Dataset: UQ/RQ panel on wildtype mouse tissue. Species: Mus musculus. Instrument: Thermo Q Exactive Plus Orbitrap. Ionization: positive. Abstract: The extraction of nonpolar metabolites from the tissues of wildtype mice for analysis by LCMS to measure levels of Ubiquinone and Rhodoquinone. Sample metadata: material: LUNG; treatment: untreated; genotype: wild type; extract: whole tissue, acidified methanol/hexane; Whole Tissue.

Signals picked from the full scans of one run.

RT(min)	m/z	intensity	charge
0.49	655.828	1.5e4	-
0.50	682.225	2.1e4	-
0.50	741.524	1.6e4	-
0.50	666.408	1.6e4	-
0.50	747.511	1.5e4	-
0.50	614.383	1.7e4	-
0.51	906.605	2.8e4	-
0.51	687.432	2.6e4	-
0.51	725.283	1.8e4	-
0.51	703.312	4.6e4	-
0.51	720.286	2.1e4	1
0.51	719.271	2.1e4	-
0.51	988.644	1.7e4	1
0.51	603.204	1.7e4	-
0.51	704.303	1.6e4	-
0.51	684.208	1.8e4	-
0.52	798.541	2.0e4	-
0.52	819.588	1.9e4	-
0.52	779.574	1.7e4	-
0.52	796.559	1.6e4	-
0.52	819.579	1.7e4	-
0.52	770.573	3.9e4	-
0.52	740.526	3.6e4	-
0.53	941.484	1.6e4	-
0.53	836.545	2.8e4	-
0.53	664.468	2.8e4	-
0.53	787.598	2.4e4	-
0.58	696.442	1.8e4	-
0.59	715.474	2.5e4	-
0.60	664.467	2.6e4	-
0.60	737.986	1.5e4	-
0.60	693.450	3.5e4	-
0.61	693.959	2.9e4	-
0.62	628.422	3.7e4	-
0.62	715.973	1.9e4	-
0.62	737.488	1.6e4	-
0.62	741.536	1.9e4	-
0.62	694.448	1.8e4	1
0.62	650.937	1.4e4	-
0.62	941.486	1.5e4	-
